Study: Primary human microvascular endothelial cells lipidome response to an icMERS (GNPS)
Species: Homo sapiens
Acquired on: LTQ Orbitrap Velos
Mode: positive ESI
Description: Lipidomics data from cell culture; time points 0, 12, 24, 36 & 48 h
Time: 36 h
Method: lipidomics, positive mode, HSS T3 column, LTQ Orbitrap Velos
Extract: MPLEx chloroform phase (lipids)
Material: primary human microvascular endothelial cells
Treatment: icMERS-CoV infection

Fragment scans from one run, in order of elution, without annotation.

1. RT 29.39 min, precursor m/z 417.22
109.101 <13>; 123.117 <14>; 132.138 <24>; 149.059 <10>; 151.148 <10>; 211.052 <10>; 263.047 <28>; 286.310 <9>; 305.093 <140>; 307.109 <22>; 319.108 <77>; 361.156 <765>; 363.172 <55>; 375.171 <39>; 399.331 <9>; 417.218 <1000>

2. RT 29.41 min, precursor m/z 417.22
109.150 <10>; 132.132 <20>; 151.192 <11>; 197.071 <10>; 211.036 <15>; 305.073 <44>; 319.177 <76>; 329.370 <11>; 343.269 <13>; 359.352 <12>; 361.133 <1000>; 361.908 <20>; 363.152 <122>; 375.164 <95>; 381.462 <12>; 398.455 <11>; 399.331 <120>; 400.313 <25>

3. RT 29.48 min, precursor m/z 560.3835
227.191 <170>; 228.204 <80>; 309.318 <33>; 421.464 <28>; 448.416 <59>; 473.418 <13>; 502.490 <11>; 515.346 <1000>; 516.431 <13>; 525.543 <13>; 541.462 <17>; 542.502 <60>; 543.403 <104>; 551.432 <40>; 552.265 <12>

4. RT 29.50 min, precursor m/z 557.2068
183.180 <194>; 235.199 <23>; 323.212 <21>; 339.935 <171>; 357.407 <27>; 367.183 <21>; 427.378 <45>; 435.357 <22>; 437.059 <33>; 444.488 <22>; 445.242 <24>; 455.446 <23>; 456.518 <22>; 457.475 <21>; 469.299 <29>; 473.353 <45>; 481.585 <32>; 483.452 <29>; 487.524 <27>; 497.440 <39>; 499.557 <65>; 500.443 <33>; 501.400 <106>; 510.818 <24>; 511.484 <22>; 512.544 <29>; 513.624 <43>; 515.440 <36>; 521.394 <55>; 522.454 <32>; 523.601 <20>; 538.521 <133>; 539.584 <574>; 540.252 <1000>; 546.387 <21>; 549.196 <89>

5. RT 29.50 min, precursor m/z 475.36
95.085 <29>; 109.101 <39>; 111.117 <24>; 123.116 <46>; 135.080 <16>; 137.096 <22>; 149.060 <31>; 149.132 <20>; 151.148 <21>; 195.138 <213>; 196.141 <153>; 208.994 <19>; 263.049 <16>; 264.051 <29>; 305.093 <47>; 306.097 <152>; 307.099 <121>; 308.112 <22>; 309.114 <16>; 319.112 <22>; 320.111 <43>; 321.113 <46>; 325.310 <241>; 326.313 <142>; 361.156 <93>; 362.159 <502>; 363.162 <751>; 364.175 <29>; 365.179 <45>; 376.177 <16>; 377.176 <30>; 417.220 <22>; 417.369 <55>; 418.221 <290>; 419.224 <1000>; 475.357 <55>

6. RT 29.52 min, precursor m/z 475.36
326.344 <36>; 331.249 <11>; 332.279 <26>; 363.213 <17>; 417.247 <28>; 418.244 <202>; 419.225 <719>; 420.124 <13>; 456.680 <20>; 458.344 <1000>

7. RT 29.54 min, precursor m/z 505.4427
239.181 <17>; 240.218 <16>; 281.188 <256>; 311.361 <15>; 351.358 <40>; 393.341 <1000>; 394.455 <27>; 433.455 <17>; 445.483 <13>; 447.374 <19>; 487.487 <157>; 488.415 <80>; 497.001 <123>

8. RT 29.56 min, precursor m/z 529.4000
211.052 <30>; 267.114 <113>; 361.154 <20>; 417.218 <533>; 473.280 <1000>

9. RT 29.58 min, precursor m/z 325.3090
95.085 <735>; 97.064 <131>; 97.101 <885>; 99.080 <206>; 107.085 <221>; 109.101 <1000>; 111.080 <251>; 111.117 <795>; 113.096 <150>; 115.075 <132>; 121.101 <428>; 123.117 <898>; 125.096 <245>; 125.132 <303>; 129.090 <122>; 135.080 <317>; 135.117 <349>; 137.132 <418>; 139.111 <317>; 141.128 <117>; 149.132 <402>; 151.148 <309>; 153.127 <189>; 161.096 <128>; 163.148 <328>; 165.164 <141>; 167.143 <171>; 177.164 <223>; 181.158 <182>; 191.180 <136>; 205.196 <164>; 223.204 <121>; 251.237 <112>; 269.188 <202>; 289.288 <297>; 307.299 <591>

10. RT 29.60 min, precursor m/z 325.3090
85.106 <25>; 97.090 <42>; 109.111 <31>; 111.148 <29>; 123.077 <58>; 125.124 <28>; 135.140 <31>; 137.135 <26>; 143.167 <31>; 151.180 <24>; 153.164 <24>; 157.108 <35>; 163.145 <25>; 167.014 <42>; 171.145 <66>; 179.207 <29>; 181.143 <33>; 185.120 <57>; 191.164 <25>; 195.218 <35>; 199.120 <99>; 213.173 <112>; 223.166 <23>; 227.173 <101>; 237.296 <22>; 241.207 <124>; 255.222 <110>; 265.214 <30>; 267.214 <32>; 269.269 <114>; 280.265 <24>; 283.260 <29>; 289.281 <168>; 293.289 <36>; 307.272 <1000>; 325.310 <42>

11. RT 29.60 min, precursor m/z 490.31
95.086 <34>; 123.118 <27>; 135.079 <28>; 163.077 <26>; 205.157 <38>; 206.162 <53>; 226.178 <27>; 233.154 <51>; 234.157 <108>; 235.159 <40>; 251.163 <49>; 252.167 <74>; 253.169 <30>; 254.114 <22>; 309.278 <514>; 321.126 <74>; 322.127 <119>; 371.955 <25>; 377.187 <327>; 378.190 <1000>; 433.250 <33>; 434.252 <295>; 473.431 <28>

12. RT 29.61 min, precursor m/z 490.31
151.174 <13>; 273.084 <12>; 309.356 <108>; 347.302 <13>; 377.363 <36>; 378.330 <66>; 430.441 <11>; 431.521 <13>; 433.357 <127>; 434.269 <711>; 445.384 <15>; 455.399 <36>; 471.705 <24>; 472.509 <201>; 473.369 <1000>; 474.087 <15>

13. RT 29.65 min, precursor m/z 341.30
79.029 <23>; 83.113 <126>; 95.127 <299>; 97.115 <291>; 109.113 <234>; 111.116 <193>; 113.123 <20>; 123.131 <218>; 135.116 <32>; 137.123 <150>; 155.174 <67>; 165.073 <48>; 173.131 <21>; 179.217 <35>; 183.230 <28>; 187.205 <41>; 191.184 <13>; 201.233 <22>; 209.237 <23>; 215.249 <30>; 228.191 <173>; 229.242 <49>; 253.320 <14>; 257.306 <33>; 267.288 <614>; 281.149 <37>; 283.334 <15>; 285.265 <1000>; 295.258 <34>; 305.352 <68>; 323.322 <652>; 324.279 <42>

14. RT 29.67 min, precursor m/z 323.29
81.072 <32>; 83.095 <48>; 95.078 <51>; 97.114 <70>; 99.051 <23>; 109.073 <92>; 111.120 <83>; 123.156 <84>; 125.108 <45>; 137.103 <74>; 151.104 <92>; 155.182 <33>; 163.208 <22>; 165.124 <92>; 169.163 <41>; 181.135 <24>; 183.143 <47>; 193.249 <63>; 195.180 <23>; 197.105 <72>; 207.145 <67>; 211.148 <71>; 221.211 <51>; 225.239 <73>; 235.278 <25>; 239.186 <128>; 247.222 <28>; 253.319 <60>; 263.198 <25>; 265.070 <45>; 267.216 <81>; 277.256 <156>; 287.318 <127>; 305.248 <1000>; 306.320 <69>; 323.289 <52>

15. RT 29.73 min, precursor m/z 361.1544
115.139 <27>; 116.022 <10>; 137.032 <31>; 151.093 <60>; 163.205 <14>; 165.148 <22>; 179.117 <10>; 191.089 <20>; 192.141 <11>; 207.239 <20>; 215.141 <11>; 219.243 <15>; 221.248 <14>; 223.138 <11>; 235.144 <47>; 239.188 <21>; 251.189 <16>; 259.203 <12>; 263.185 <81>; 269.264 <10>; 273.245 <20>; 277.278 <51>; 287.180 <15>; 291.048 <12>; 301.272 <10>; 303.251 <23>; 305.077 <1000>; 306.177 <69>; 307.187 <146>; 315.323 <24>; 317.266 <19>; 319.181 <127>; 333.293 <14>; 343.261 <182>

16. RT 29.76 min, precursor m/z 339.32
81.110 <60>; 95.129 <106>; 97.119 <75>; 111.146 <52>; 125.148 <42>; 127.162 <19>; 137.172 <63>; 139.165 <19>; 151.167 <50>; 163.180 <55>; 165.208 <29>; 177.224 <52>; 179.202 <30>; 191.218 <26>; 199.222 <22>; 207.239 <43>; 211.244 <62>; 213.239 <16>; 219.252 <40>; 221.275 <23>; 223.212 <16>; 227.279 <35>; 235.225 <16>; 237.248 <29>; 239.291 <21>; 241.212 <31>; 255.199 <20>; 265.313 <50>; 269.236 <19>; 279.250 <34>; 283.238 <161>; 293.288 <33>; 309.375 <24>; 311.261 <17>; 321.327 <1000>; 322.345 <71>

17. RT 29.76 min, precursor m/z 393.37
95.085 <295>; 97.101 <143>; 99.080 <33>; 107.085 <59>; 109.101 <751>; 111.116 <129>; 121.101 <62>; 123.117 <508>; 125.096 <32>; 125.133 <49>; 127.112 <75>; 135.117 <70>; 136.076 <32>; 137.096 <59>; 137.132 <263>; 139.111 <33>; 149.132 <135>; 151.148 <335>; 163.148 <71>; 165.128 <37>; 165.163 <96>; 167.105 <31>; 167.142 <33>; 169.119 <75>; 177.163 <55>; 179.180 <34>; 191.179 <89>; 193.195 <57>; 233.226 <42>; 281.244 <220>; 335.330 <159>; 337.230 <38>; 351.361 <220>; 375.362 <68>; 376.259 <152>; 393.365 <1000>

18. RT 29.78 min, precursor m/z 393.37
109.128 <159>; 123.107 <102>; 125.115 <30>; 137.103 <45>; 139.137 <17>; 149.165 <34>; 151.134 <220>; 163.130 <37>; 165.177 <74>; 167.105 <21>; 177.218 <36>; 179.143 <41>; 191.246 <105>; 193.223 <88>; 207.196 <23>; 209.210 <17>; 233.242 <92>; 235.255 <20>; 247.289 <18>; 249.289 <32>; 251.268 <30>; 253.259 <23>; 261.308 <20>; 269.285 <28>; 281.264 <141>; 305.353 <16>; 309.346 <26>; 319.336 <18>; 323.382 <24>; 333.388 <51>; 335.369 <193>; 337.365 <57>; 357.365 <105>; 365.444 <28>; 375.384 <1000>; 376.322 <544>

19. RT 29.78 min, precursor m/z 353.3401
95.085 <259>; 97.064 <45>; 97.101 <255>; 99.079 <44>; 107.085 <66>; 109.101 <430>; 111.116 <295>; 113.096 <34>; 121.101 <98>; 123.116 <345>; 125.096 <64>; 125.132 <72>; 127.112 <55>; 135.117 <101>; 137.132 <203>; 139.075 <38>; 139.111 <44>; 149.132 <197>; 151.148 <189>; 163.148 <84>; 165.163 <122>; 167.143 <51>; 169.158 <36>; 177.164 <64>; 179.179 <40>; 191.179 <99>; 193.194 <51>; 205.195 <33>; 233.226 <62>; 240.232 <35>; 265.141 <39>; 297.184 <49>; 317.320 <65>; 335.292 <38>; 335.329 <96>; 353.338 <1000>

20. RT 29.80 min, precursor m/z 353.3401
109.123 <85>; 123.138 <144>; 127.065 <52>; 137.158 <57>; 149.111 <36>; 153.201 <28>; 165.142 <73>; 169.200 <22>; 177.128 <37>; 185.193 <31>; 191.245 <111>; 205.252 <20>; 209.237 <48>; 219.280 <31>; 221.102 <25>; 223.169 <22>; 225.243 <30>; 227.193 <20>; 235.220 <21>; 237.190 <42>; 241.238 <29>; 251.189 <29>; 255.252 <44>; 265.275 <34>; 269.292 <50>; 275.256 <32>; 277.256 <31>; 279.289 <22>; 297.347 <92>; 309.384 <31>; 317.362 <285>; 325.650 <25>; 335.336 <1000>; 336.329 <254>

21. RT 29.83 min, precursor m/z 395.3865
95.085 <431>; 97.101 <540>; 107.085 <38>; 109.101 <1000>; 111.116 <688>; 113.096 <20>; 121.101 <55>; 123.117 <725>; 125.096 <29>; 125.132 <253>; 127.111 <157>; 135.117 <78>; 137.132 <472>; 139.148 <59>; 141.127 <23>; 149.132 <211>; 151.148 <693>; 153.164 <31>; 163.148 <85>; 165.163 <233>; 167.143 <37>; 177.163 <90>; 179.179 <102>; 191.179 <230>; 193.195 <139>; 205.195 <49>; 207.210 <48>; 219.211 <27>; 221.226 <32>; 233.226 <93>; 235.242 <45>; 249.256 <20>; 289.290 <20>; 339.247 <47>; 359.367 <20>; 377.343 <29>

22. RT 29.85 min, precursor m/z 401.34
109.096 <21>; 149.116 <22>; 159.194 <28>; 163.081 <28>; 173.154 <21>; 175.115 <58>; 177.228 <21>; 189.167 <26>; 199.149 <24>; 201.155 <24>; 203.190 <31>; 213.098 <21>; 215.197 <28>; 217.109 <28>; 219.192 <30>; 229.238 <34>; 231.157 <26>; 233.288 <27>; 239.193 <28>; 245.193 <21>; 247.283 <30>; 253.216 <38>; 257.174 <73>; 271.188 <37>; 275.264 <28>; 285.326 <27>; 299.155 <22>; 311.377 <98>; 312.302 <40>; 341.227 <33>; 345.193 <358>; 346.202 <31>; 355.364 <62>; 365.334 <500>; 383.335 <1000>; 384.403 <22>

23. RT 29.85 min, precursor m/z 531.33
109.100 <12>; 213.030 <25>; 269.093 <33>; 307.108 <13>; 363.163 <147>; 401.185 <12>; 418.222 <17>; 419.197 <1000>; 474.285 <15>; 475.258 <610>; 475.325 <26>; 513.423 <13>; 513.467 <10>

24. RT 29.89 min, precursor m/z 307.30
95.090 <64>; 99.131 <17>; 107.097 <17>; 109.058 <74>; 111.148 <80>; 121.127 <31>; 123.103 <89>; 125.146 <57>; 135.153 <16>; 137.174 <69>; 139.168 <57>; 141.152 <23>; 149.178 <55>; 151.160 <78>; 153.142 <52>; 163.135 <62>; 165.080 <82>; 167.190 <79>; 177.151 <77>; 179.125 <54>; 181.228 <50>; 191.169 <108>; 193.201 <45>; 195.190 <44>; 205.144 <130>; 207.194 <24>; 209.147 <28>; 219.163 <58>; 223.247 <67>; 233.183 <71>; 237.301 <46>; 247.251 <19>; 251.100 <121>; 271.291 <18>; 289.243 <1000>; 289.949 <59>

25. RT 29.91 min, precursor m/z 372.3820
111.917 <25>; 147.038 <24>; 149.094 <25>; 151.122 <41>; 187.076 <55>; 188.924 <42>; 205.218 <25>; 218.246 <31>; 219.123 <38>; 229.189 <28>; 235.246 <34>; 241.227 <31>; 242.152 <39>; 246.231 <39>; 253.289 <75>; 255.266 <26>; 256.888 <39>; 270.308 <49>; 283.352 <159>; 284.328 <37>; 296.337 <708>; 297.303 <236>; 298.331 <84>; 300.371 <397>; 302.302 <60>; 316.104 <46>; 317.050 <66>; 327.407 <33>; 330.367 <34>; 336.414 <125>; 337.399 <136>; 344.261 <35>; 354.365 <1000>; 355.379 <477>; 356.298 <55>; 363.783 <66>

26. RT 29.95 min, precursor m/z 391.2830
71.064 <173>; 109.106 <24>; 113.133 <361>; 123.118 <46>; 149.010 <1000>; 163.162 <22>; 165.208 <24>; 166.986 <188>; 177.185 <16>; 179.154 <22>; 181.152 <19>; 195.216 <15>; 205.127 <17>; 223.154 <20>; 233.095 <263>; 247.159 <56>; 249.316 <18>; 251.251 <51>; 261.055 <298>; 265.196 <41>; 275.142 <43>; 279.154 <863>; 289.151 <186>; 293.314 <33>; 307.217 <71>; 315.336 <21>; 317.258 <18>; 321.327 <34>; 333.410 <78>; 335.288 <46>; 345.416 <20>; 347.271 <17>; 355.351 <32>; 363.364 <15>; 373.370 <382>; 374.331 <33>

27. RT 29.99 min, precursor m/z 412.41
123.138 <31>; 151.179 <13>; 226.251 <11>; 239.199 <12>; 255.315 <14>; 261.215 <27>; 267.273 <14>; 282.299 <25>; 297.322 <13>; 298.317 <22>; 301.241 <34>; 310.286 <13>; 314.344 <11>; 324.283 <18>; 325.290 <27>; 331.403 <13>; 339.253 <28>; 343.289 <43>; 349.420 <32>; 353.385 <16>; 355.242 <63>; 356.267 <224>; 357.331 <89>; 367.444 <55>; 370.200 <11>; 371.315 <19>; 376.403 <23>; 377.452 <56>; 380.417 <12>; 381.339 <12>; 385.392 <23>; 394.444 <473>; 395.354 <1000>; 396.322 <11>

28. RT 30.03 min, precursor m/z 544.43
141.123 <37>; 181.090 <36>; 185.104 <50>; 227.113 <47>; 281.340 <39>; 299.200 <48>; 355.338 <49>; 358.335 <50>; 390.420 <109>; 397.387 <33>; 404.475 <36>; 411.323 <66>; 418.683 <43>; 430.449 <37>; 431.424 <93>; 432.400 <143>; 439.536 <48>; 457.237 <212>; 467.256 <39>; 470.317 <58>; 472.456 <45>; 481.417 <58>; 484.543 <45>; 485.551 <50>; 486.554 <57>; 487.501 <199>; 488.296 <1000>; 489.216 <58>; 499.424 <46>; 501.512 <51>; 508.901 <80>; 509.526 <88>; 514.359 <43>; 516.417 <36>; 526.395 <640>; 527.314 <381>

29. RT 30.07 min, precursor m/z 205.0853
107.091 <21>; 135.142 <93>; 145.136 <40>; 147.169 <18>; 149.051 <1000>; 159.031 <11>; 163.184 <102>; 187.227 <63>; 188.218 <11>

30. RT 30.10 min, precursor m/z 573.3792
181.080 <16>; 233.185 <18>; 286.334 <192>; 287.311 <219>; 288.344 <27>; 290.299 <45>; 321.303 <18>; 327.237 <20>; 339.269 <16>; 371.031 <14>; 415.313 <19>; 419.313 <30>; 435.467 <16>; 461.462 <141>; 485.377 <26>; 488.346 <15>; 497.477 <16>; 499.420 <34>; 500.446 <24>; 510.394 <21>; 511.745 <17>; 513.416 <49>; 514.510 <18>; 515.481 <127>; 516.616 <19>; 517.504 <82>; 527.562 <31>; 531.469 <21>; 537.775 <44>; 538.602 <24>; 542.934 <14>; 554.734 <95>; 555.466 <1000>; 556.415 <80>; 558.195 <29>; 564.439 <59>

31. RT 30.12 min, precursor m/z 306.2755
95.120 <48>; 97.113 <36>; 109.147 <75>; 110.143 <41>; 115.152 <53>; 123.916 <149>; 124.977 <89>; 135.055 <102>; 157.069 <107>; 163.025 <38>; 169.202 <39>; 173.125 <41>; 176.214 <100>; 180.231 <185>; 191.147 <64>; 193.226 <110>; 207.202 <69>; 208.215 <125>; 209.231 <45>; 217.180 <38>; 218.184 <61>; 222.278 <71>; 230.202 <42>; 232.294 <42>; 233.983 <86>; 243.109 <69>; 249.203 <81>; 250.141 <321>; 251.036 <215>; 261.317 <39>; 262.188 <63>; 264.129 <86>; 271.079 <46>; 277.256 <54>; 288.235 <1000>; 289.237 <507>

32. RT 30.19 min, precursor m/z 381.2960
109.084 <66>; 113.148 <25>; 123.098 <164>; 125.158 <59>; 137.111 <83>; 139.032 <46>; 149.133 <31>; 151.145 <99>; 163.199 <36>; 165.198 <54>; 181.158 <24>; 191.190 <30>; 195.226 <58>; 197.249 <22>; 205.205 <38>; 207.245 <37>; 209.125 <31>; 211.213 <22>; 221.128 <43>; 223.226 <41>; 237.293 <53>; 251.221 <28>; 265.246 <53>; 279.321 <70>; 293.261 <35>; 297.372 <24>; 321.311 <37>; 323.347 <26>; 325.341 <165>; 335.387 <162>; 336.398 <50>; 339.380 <40>; 345.305 <243>; 349.356 <38>; 353.432 <26>; 363.332 <1000>

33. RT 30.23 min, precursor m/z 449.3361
123.099 <47>; 125.147 <19>; 149.158 <27>; 163.143 <21>; 165.195 <32>; 177.188 <21>; 179.162 <19>; 183.161 <22>; 189.190 <17>; 193.224 <25>; 195.128 <17>; 205.247 <25>; 253.183 <17>; 279.342 <25>; 281.259 <19>; 291.276 <17>; 305.302 <19>; 319.263 <19>; 323.282 <23>; 335.386 <19>; 337.231 <18>; 347.374 <28>; 361.396 <19>; 375.351 <29>; 376.403 <29>; 379.374 <26>; 389.450 <104>; 391.346 <119>; 393.163 <114>; 403.433 <51>; 405.416 <26>; 407.408 <22>; 413.337 <138>; 421.467 <18>; 431.361 <1000>; 432.243 <72>

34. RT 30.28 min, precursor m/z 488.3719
107.086 <36>; 109.101 <50>; 121.101 <56>; 123.080 <42>; 123.117 <39>; 135.080 <165>; 135.117 <59>; 137.096 <38>; 139.075 <47>; 149.096 <136>; 149.132 <62>; 153.091 <50>; 153.127 <36>; 163.075 <70>; 163.112 <55>; 163.148 <135>; 165.164 <80>; 167.070 <48>; 173.132 <41>; 177.091 <96>; 181.086 <74>; 187.148 <90>; 191.106 <40>; 191.143 <153>; 195.101 <51>; 195.137 <154>; 205.158 <499>; 207.174 <35>; 209.153 <211>; 215.143 <113>; 219.065 <52>; 233.153 <1000>; 251.164 <866>; 345.205 <142>; 453.335 <74>; 471.346 <44>

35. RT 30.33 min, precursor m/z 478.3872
137.129 <31>; 151.175 <23>; 169.213 <30>; 213.078 <22>; 251.252 <31>; 253.154 <33>; 255.249 <26>; 266.309 <22>; 283.085 <41>; 293.287 <22>; 335.360 <26>; 376.395 <28>; 391.435 <56>; 401.434 <21>; 403.417 <28>; 405.384 <47>; 406.486 <30>; 415.315 <47>; 416.413 <38>; 417.387 <22>; 418.441 <28>; 419.479 <22>; 420.423 <39>; 421.400 <32>; 422.421 <53>; 423.353 <62>; 432.508 <27>; 433.491 <48>; 434.478 <23>; 442.474 <95>; 443.452 <40>; 450.516 <21>; 459.659 <98>; 460.449 <786>; 461.379 <1000>; 462.419 <49>

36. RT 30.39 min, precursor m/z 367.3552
95.118 <38>; 109.136 <59>; 111.094 <42>; 123.101 <104>; 125.125 <45>; 137.101 <49>; 139.177 <17>; 149.123 <25>; 151.123 <96>; 163.168 <21>; 171.141 <17>; 191.238 <41>; 205.249 <47>; 209.212 <16>; 213.161 <17>; 219.223 <24>; 225.140 <36>; 237.125 <18>; 241.289 <25>; 251.263 <28>; 255.229 <31>; 267.321 <20>; 279.317 <17>; 283.306 <23>; 293.315 <35>; 297.361 <26>; 307.316 <32>; 309.144 <30>; 311.279 <54>; 321.351 <31>; 325.376 <21>; 331.372 <159>; 337.419 <18>; 339.354 <39>; 349.359 <1000>; 350.423 <27>

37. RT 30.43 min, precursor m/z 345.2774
95.085 <7>; 109.101 <10>; 111.117 <5>; 121.028 <18>; 123.117 <7>; 135.080 <17>; 149.060 <40>; 149.096 <9>; 159.080 <8>; 163.148 <7>; 165.164 <8>; 173.096 <90>; 175.112 <12>; 177.091 <30>; 187.112 <26>; 189.127 <7>; 191.107 <11>; 201.127 <529>; 209.154 <7>; 215.143 <11>; 219.138 <56>; 233.153 <7>; 243.174 <39>; 289.099 <78>; 327.268 <7>; 345.278 <1000>

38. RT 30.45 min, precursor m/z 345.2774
109.139 <17>; 121.137 <10>; 125.167 <11>; 135.168 <35>; 163.196 <25>; 173.208 <72>; 177.204 <37>; 179.220 <18>; 189.225 <26>; 191.246 <53>; 201.155 <1000>; 203.184 <11>; 205.242 <55>; 207.192 <21>; 209.226 <24>; 215.205 <22>; 217.162 <66>; 219.251 <125>; 223.182 <19>; 233.166 <86>; 243.160 <136>; 247.299 <18>; 251.190 <161>; 257.216 <11>; 261.314 <25>; 269.255 <13>; 271.282 <15>; 275.287 <22>; 285.236 <16>; 287.333 <15>; 289.164 <136>; 290.114 <12>; 309.384 <31>; 317.339 <13>; 327.293 <212>; 328.253 <12>

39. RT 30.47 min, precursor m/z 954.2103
339.979 <109>; 551.513 <17>; 552.294 <26>; 580.141 <1000>; 598.098 <342>; 935.664 <18>; 936.983 <77>

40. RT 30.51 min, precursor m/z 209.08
85.121 <11>; 109.098 <11>; 123.162 <18>; 133.095 <13>; 149.007 <873>; 151.187 <24>; 167.053 <564>; 173.185 <32>; 191.010 <1000>; 191.939 <10>
